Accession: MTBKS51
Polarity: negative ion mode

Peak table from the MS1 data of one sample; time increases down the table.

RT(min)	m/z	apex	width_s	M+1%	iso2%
14.70	300.872	1.3e1	5	-	-
14.71	681.288	2.0e1	4	-	-
14.71	169.880	5.1e0	4	-	-
14.74	485.281	2.4e1	9	-	-
14.74	118.898	1.1e1	4	-	-
14.74	531.106	8.1e0	5	-	-
14.74	125.877	7.1e0	3	-	-
14.75	655.434	1.1e1	6	-	-
14.77	201.859	1.5e1	3	-	-
14.77	142.936	7.9e0	6	-	-
14.77	288.787	6.1e0	4	-	-
14.79	113.927	2.5e1	7	-	-
14.81	158.937	5.1e0	3	-	-
14.82	418.787	5.8e0	6	-	-
14.82	299.772	1.2e1	5	-	-
14.83	137.008	1.1e1	2	-	-
14.83	128.929	1.0e1	11	-	-
14.83	118.899	7.8e0	3	-	-
14.84	176.863	1.0e1	6	-	-
14.84	142.943	9.1e0	6	-	-
14.84	178.864	8.1e0	8	-	-
14.84	126.928	7.9e0	5	-	-
14.85	485.286	2.7e1	10	-	-
14.85	406.270	2.2e1	5	-	-
14.86	201.852	1.5e1	4	-	-
14.86	135.895	1.1e1	7	-	-
14.86	145.927	1.0e1	7	-	-
14.87	465.328	1.1e1	6	-	-
14.87	210.831	9.9e0	5	-	-
14.87	529.702	6.1e0	4	-	-
14.89	101.932	2.7e1	10	-	-
14.89	125.900	1.2e1	9	-	-
14.89	120.899	6.7e0	3	-	-
14.90	141.921	7.9e0	6	-	-
14.91	274.788	1.9e1	5	-	-
14.91	421.226	1.7e1	8	-	-
14.92	731.459	8.1e0	4	-	-
14.93	113.929	2.1e1	6	-	-
14.93	174.867	3.1e1	7	-	-
14.93	125.894	1.2e1	5	-	-
14.95	102.938	2.0e1	3	-	-
14.95	137.011	1.1e1	6	-	-
14.96	136.892	3.8e1	19	-	-
14.96	293.178	3.4e1	19	-	-
14.96	146.933	1.2e1	8	-	-
14.97	208.824	1.5e1	4	-	-
14.97	276.783	1.2e1	3	-	-
15.00	128.927	8.5e0	4	-	-
15.01	691.543	2.0e1	6	-	-
15.01	126.933	8.1e0	5	-	-
15.02	925.207	1.0e1	9	-	-
15.03	136.890	3.4e1	5	-	-
15.03	102.935	2.2e1	2	-	-
15.03	208.827	1.8e1	3	-	-
15.03	123.905	1.4e1	17	-	-
15.04	216.855	3.8e1	9	-	-
15.05	101.933	3.2e1	10	-	-
15.05	135.894	1.4e1	8	-	-
15.05	125.895	1.2e1	3	-	-
15.05	120.894	7.2e0	3	-	-
15.06	234.820	1.7e1	3	-	-
15.06	241.797	1.3e1	4	-	-
15.06	128.930	1.0e1	7	-	-
15.08	136.894	3.8e1	8	-	-
15.08	114.934	3.4e1	8	-	-
15.10	406.270	2.9e1	7	-	-
15.10	276.784	2.1e1	5	-	-
15.10	341.719	1.1e1	4	-	-
15.11	112.985	2.9e1	12	-	-
15.11	713.160	1.3e1	3	-	-
15.12	197.860	1.8e1	6	-	-
15.12	457.313	1.5e1	5	-	-
15.13	201.857	2.9e1	6	-	-
15.15	926.236	1.2e1	4	-	-
15.15	325.187	3.7e1	5	-	-
15.15	183.857	2.2e1	4	-	-
15.15	123.902	1.4e1	4	-	-
15.16	485.284	3.8e1	15	-	-
15.16	953.395	9.1e0	5	-	-
15.18	374.712	2.2e1	8	-	-
15.19	184.862	1.7e1	4	-	-
15.19	169.879	1.7e1	2	-	-
15.19	283.780	1.7e1	7	-	-
15.20	348.730	1.3e1	4	-	-
15.22	795.527	3.8e1	4	-	-
15.22	299.790	1.8e1	4	-	-
15.23	293.180	3.1e1	5	-	-
15.24	274.788	2.9e1	5	-	-
15.24	421.226	2.4e1	4	-	-
15.24	234.824	1.9e1	5	-	-
15.24	172.863	1.7e1	5	-	-
15.24	197.853	1.6e1	4	-	-
15.26	118.903	9.1e0	5	-	-
15.27	145.924	1.5e1	6	-	-
15.28	208.825	2.0e1	3	-	-
15.28	450.648	1.1e1	4	-	-
15.28	901.369	6.1e0	4	-	-
15.29	276.784	2.5e1	5	-	-
15.29	183.856	1.5e1	5	-	-
15.30	169.876	1.9e1	5	-	-
15.31	272.794	3.0e1	9	-	-
15.32	274.791	4.1e1	3	-	-
15.32	197.859	2.0e1	11	-	-
15.32	185.866	1.4e1	3	-	-
15.33	283.785	2.1e1	5	-	-
15.33	458.663	1.4e1	4	-	-
15.33	123.902	1.1e1	3	-	-
15.34	488.630	1.5e1	3	-	-
15.35	184.866	2.5e1	5	-	-
15.35	198.860	1.6e1	5	-	-
15.35	421.226	1.6e1	6	-	-
15.35	372.728	1.3e1	4	-	-
15.35	459.643	8.1e0	4	-	-
15.36	297.776	1.1e1	5	-	-
15.37	217.855	2.3e1	5	-	-
15.39	485.285	3.2e1	7	-	-
15.40	272.788	2.7e1	5	-	-
15.41	297.784	1.2e1	6	-	-
15.41	645.512	1.2e1	7	-	-
15.42	293.178	3.1e1	11	-	-
15.42	189.853	1.2e1	6	-	-
15.42	299.771	2.0e1	7	-	-
15.42	749.475	1.3e1	3	-	-
15.43	310.748	1.7e1	6	-	-
15.44	198.864	1.5e1	3	-	-
15.44	681.524	1.1e1	5	-	-
15.45	406.267	2.9e1	5	-	-
15.46	113.928	3.8e1	4	-	-
15.46	316.785	1.5e1	4	-	-
15.47	172.870	1.7e1	3	-	-
15.47	476.182	9.1e0	5	-	-
15.48	395.257	2.9e1	6	-	-
15.48	796.536	2.7e1	8	-	-
15.48	374.707	2.1e1	4	-	-
15.48	272.787	2.1e1	4	-	-
15.48	585.369	1.8e1	8	-	-
15.48	102.938	1.7e1	5	-	-
15.48	372.718	1.2e1	5	-	-
15.49	174.866	2.9e1	12	-	-
15.49	390.714	1.2e1	4	-	-
15.50	123.905	1.4e1	7	-	-
15.51	136.893	3.5e1	22	-	-
15.51	325.182	2.7e1	3	-	-
15.51	531.123	1.2e1	7	-	-
15.51	481.340	9.1e0	3	-	-
15.52	102.933	2.0e1	7	-	-
15.53	627.438	3.1e1	12	-	-
15.53	691.530	2.4e1	3	-	-
15.53	713.185	2.4e1	5	-	-
15.53	276.789	2.2e1	3	-	-
15.53	376.710	1.4e1	4	-	-
15.53	277.789	1.2e1	4	-	-
15.53	141.921	9.1e0	4	-	-
15.53	822.530	3.0e1	5	-	-
15.53	925.221	2.0e1	9	-	-
15.53	372.705	8.8e0	3	-	-
15.55	613.556	9.5e0	3	-	-
15.58	112.986	3.2e1	22	-	-
15.58	183.858	1.8e1	8	-	-
15.58	713.164	1.8e1	4	-	-
15.59	197.859	2.0e1	11	-	-
15.59	368.701	8.1e0	3	-	-
15.60	325.186	3.1e1	9	-	-
15.60	293.174	2.9e1	5	-	-
15.60	374.707	2.0e1	12	-	-
15.61	299.780	2.0e1	8	-	-
15.61	628.449	1.5e1	7	-	-
15.61	198.871	1.4e1	6	-	-
15.61	176.861	1.3e1	9	-	-
15.62	308.752	2.2e1	9	-	-
15.63	125.927	4.1e1	5	-	-
15.63	208.825	2.5e1	15	-	-
15.63	276.784	1.7e1	4	-	-
15.63	387.706	1.3e1	6	-	-
15.63	296.786	1.2e1	4	-	-
15.63	291.785	8.9e0	5	-	-
15.64	383.703	2.8e1	6	-	-
15.64	683.489	2.0e1	5	-	-
15.64	135.894	1.2e1	5	-	-
15.64	126.932	9.1e0	4	-	-
15.64	293.178	3.1e1	14	-	-
15.64	627.421	2.7e1	3	-	-
15.64	102.930	1.6e1	4	-	-
15.67	272.793	2.1e1	3	-	-
15.69	101.932	4.0e1	5	-	-
15.69	713.184	2.3e1	4	-	-
15.69	213.864	1.6e1	4	-	-
15.70	118.930	3.0e1	8	-	-
15.70	183.861	1.6e1	3	-	-
15.70	395.265	1.0e1	6	-	-
15.71	406.273	3.4e1	21	-	-
15.71	217.852	1.8e1	4	-	-
15.71	210.819	1.1e1	5	-	-
15.73	451.325	1.7e1	4	-	-
15.73	214.857	1.1e1	6	-	-
15.75	125.930	3.6e1	6	-	-
15.75	471.330	1.6e1	4	-	-
15.75	135.893	1.1e1	6	-	-
15.76	272.792	2.2e1	3	-	-
15.77	114.936	3.9e1	31	-	-
15.77	184.861	3.0e1	6	-	-
15.77	961.604	2.1e1	5	-	-
15.78	691.526	3.4e1	5	-	-
15.78	102.935	2.7e1	4	-	-
15.78	218.829	2.2e1	8	-	-
15.78	202.863	1.2e1	5	-	-
15.78	167.861	1.2e1	6	-	-
15.79	715.163	1.0e1	4	-	-
15.79	172.861	9.4e0	5	-	-
15.80	197.855	1.5e1	5	-	-
15.80	135.899	1.3e1	5	-	-
15.80	176.860	1.2e1	4	-	-
15.80	739.442	9.1e0	5	-	-
15.80	189.854	6.2e0	3	-	-
15.81	913.590	2.6e1	3	61	-
15.81	102.941	2.4e1	6	-	-
15.81	174.862	2.0e1	5	-	-
15.81	926.223	1.7e1	4	-	-
15.82	274.791	3.3e1	13	-	-
15.83	263.160	1.8e1	7	-	-
15.83	359.161	1.4e1	2	-	-
15.83	118.903	1.3e1	4	-	-
15.83	183.855	1.0e1	4	-	-
15.83	278.793	6.1e0	5	-	-
15.84	485.284	3.5e1	4	-	-
15.84	925.238	2.2e1	10	-	-
15.84	1032.525	1.5e1	6	-	-
15.84	142.934	6.1e0	3	-	-
15.85	145.925	1.3e1	5	-	-
15.86	125.933	3.4e1	8	-	-
15.86	356.161	1.6e1	8	-	-
15.86	220.827	1.3e1	6	-	-
15.87	925.217	2.7e1	8	-	-
15.87	208.830	1.5e1	4	-	-
15.87	172.868	9.3e0	4	-	-
15.88	599.377	9.4e0	3	-	-
15.89	201.859	4.1e1	16	-	-
15.89	691.536	3.3e1	5	-	-
15.89	283.789	1.9e1	5	-	-
15.90	1031.509	1.9e1	5	-	-
15.90	637.133	1.2e1	4	-	-
15.90	487.633	1.1e1	5	-	-
15.90	300.772	1.0e1	7	-	-
15.90	646.523	1.0e1	3	-	-
15.91	713.171	3.4e1	2	-	-
15.91	914.574	2.1e1	5	-	-
15.91	176.855	1.1e1	12	-	-
15.91	241.793	8.4e0	3	-	-
15.93	174.866	2.1e1	7	-	-
15.95	355.158	1.7e1	4	-	-
15.95	197.857	1.5e1	11	-	-
15.95	437.332	1.2e1	4	-	-
15.96	184.864	4.1e1	13	-	-
15.96	713.181	3.2e1	9	-	-
15.96	183.860	1.5e1	6	-	-
15.97	691.544	3.6e1	5	-	-
15.97	102.933	2.0e1	5	-	-
15.97	308.747	1.7e1	3	-	-
15.98	339.198	1.3e1	6	-	-
15.98	715.182	9.1e0	4	-	-
15.98	326.190	9.1e0	5	-	-
15.99	485.279	2.4e1	9	-	-
15.99	202.858	1.6e1	9	-	-
15.99	656.524	1.1e1	4	-	-
16.00	198.865	2.3e1	12	-	-
16.00	383.705	2.0e1	6	-	-
16.01	681.502	1.7e1	3	-	-
16.01	126.933	1.2e1	3	-	-
16.01	425.104	9.4e0	5	-	-
16.02	406.277	2.5e1	4	-	-
16.02	451.332	1.7e1	6	-	-
16.03	485.291	4.1e1	5	-	-
16.03	384.707	8.2e0	4	-	-
16.04	136.893	4.1e1	22	-	-
16.04	184.866	3.5e1	8	-	-
16.04	297.786	8.2e0	3	-	-
16.04	571.357	8.1e0	3	-	-
16.05	409.273	3.3e1	5	-	-
16.05	293.182	2.7e1	5	-	-
16.05	263.168	2.1e1	9	-	-
16.05	374.715	1.9e1	16	-	-
16.05	202.855	1.4e1	6	-	-
16.06	691.530	4.2e1	3	-	-
16.06	316.794	6.8e0	6	-	-
16.07	102.936	1.8e1	6	-	-
16.07	142.939	1.0e1	6	-	-
16.08	424.381	1.8e1	6	-	-
16.08	267.785	1.2e1	7	-	-
16.09	325.182	2.5e1	6	-	-
16.09	274.789	2.2e1	9	-	-
16.10	925.228	2.0e1	2	-	-
16.10	264.165	6.1e0	6	-	-
16.11	198.860	1.9e1	5	-	-
16.11	383.706	1.7e1	6	-	-
16.12	467.310	3.7e1	5	-	-
16.12	692.542	2.2e1	4	-	-
16.13	125.929	3.7e1	32	-	-
16.13	208.827	1.5e1	3	-	-
16.13	451.330	2.2e1	4	-	-
16.13	202.859	1.8e1	4	-	-
16.13	627.432	1.5e1	3	-	-
16.13	272.790	1.3e1	3	-	-
16.14	338.771	1.2e1	4	-	-
16.15	102.934	2.2e1	11	-	-
16.15	135.898	1.1e1	8	-	-
16.16	184.862	4.0e1	9	-	-
16.16	263.165	1.9e1	4	-	-
16.17	691.524	3.9e1	6	-	-
16.17	406.270	3.0e1	11	-	-
16.17	959.580	2.1e1	4	-	-
16.17	656.509	1.4e1	5	-	-
16.17	220.832	1.3e1	5	-	-
16.17	637.159	1.0e1	4	-	-
16.18	691.540	3.6e1	9	-	-
16.18	202.852	1.2e1	3	-	-
16.18	384.715	7.1e0	6	-	-
16.20	714.542	4.0e1	5	-	-
16.20	197.862	1.9e1	6	-	-
16.21	216.854	3.2e1	8	-	-
16.21	482.331	1.8e1	4	-	-
16.21	711.515	1.4e1	4	-	-
16.21	185.863	1.4e1	4	-	-
16.21	308.752	1.3e1	4	-	-
16.21	169.877	1.2e1	5	-	-
16.21	272.787	9.1e0	4	-	-
16.21	715.181	7.1e0	4	-	-
16.21	434.326	7.1e0	3	-	-
16.21	385.709	6.1e0	4	-	-
16.21	698.545	6.1e0	3	-	-
16.22	697.496	1.4e1	6	-	-
16.22	486.283	1.4e1	5	-	-
16.22	178.848	7.1e0	4	-	-
16.23	760.547	2.6e1	3	-	-
16.23	198.860	2.1e1	4	-	-
16.23	509.315	1.5e1	6	-	-
16.23	583.392	1.1e1	3	-	-
16.23	273.788	9.1e0	4	-	-
16.23	154.940	6.1e0	4	-	-
16.24	293.180	3.3e1	13	-	-
16.24	692.535	2.8e1	6	-	-
16.24	713.174	2.7e1	11	-	-
16.24	263.165	2.2e1	5	-	-
16.24	804.422	6.8e0	5	-	-
16.25	467.324	3.0e1	4	-	-
16.26	705.488	1.5e1	4	-	-
16.26	709.552	1.5e1	3	-	-
16.26	267.792	1.2e1	5	-	-
16.27	714.550	3.6e1	6	-	-
16.27	183.859	1.2e1	5	-	-
16.27	310.740	8.1e0	5	-	-
16.27	141.929	7.1e0	6	-	-
16.28	114.937	1.8e1	5	-	-
16.28	744.441	9.7e0	4	-	-
16.29	760.563	2.1e1	3	-	-
16.30	627.436	2.0e1	7	-	-
16.30	343.731	6.1e0	6	-	-
16.30	453.338	2.1e1	3	-	-
16.30	926.231	1.8e1	6	-	-
16.30	1002.285	1.2e1	6	-	-
16.31	459.333	1.4e1	5	-	-
16.31	669.530	1.1e1	4	-	-
16.32	485.289	3.1e1	9	-	-
16.32	236.816	1.8e1	7	-	-
16.33	789.205	9.1e0	8	-	-
16.34	218.826	3.0e1	3	-	-
16.34	574.437	2.8e1	8	-	-
16.35	274.784	1.1e1	5	-	-
16.35	169.876	9.1e0	4	-	-
16.35	761.572	6.1e0	4	-	-
16.36	710.563	6.8e0	3	-	-
16.37	901.671	3.5e1	6	-	-
16.37	711.494	1.1e1	5	-	-
16.37	339.199	8.1e0	5	-	-
16.38	685.506	3.4e1	3	-	-
16.39	114.934	1.9e1	6	-	-
16.39	283.789	1.3e1	4	-	-
16.39	479.324	7.6e0	3	-	-
16.39	449.304	6.1e0	5	-	-
16.40	425.360	1.8e1	2	-	-
16.40	509.337	1.5e1	4	-	-
16.40	646.545	1.1e1	3	-	-
16.40	485.370	9.4e0	5	-	-
16.41	709.556	1.5e1	2	-	-
16.41	118.904	9.6e0	4	-	-
16.41	168.989	8.9e0	4	-	-
16.41	692.538	2.9e1	8	-	-
16.42	763.566	1.3e1	4	-	-
16.44	118.934	1.3e1	4	-	-
16.44	222.842	1.2e1	6	-	-
16.44	739.420	9.1e0	9	-	-
16.45	469.777	8.1e0	3	-	-
16.45	192.838	7.1e0	4	-	-
16.46	465.333	2.9e1	11	-	-
16.46	757.408	2.7e1	4	-	-
16.46	197.859	1.5e1	5	-	-
16.46	597.402	1.0e1	4	-	-
16.46	132.992	9.5e0	4	-	-
16.46	466.346	7.1e0	4	-	-
16.46	283.779	7.1e0	3	-	-
16.46	485.286	2.1e1	2	-	-
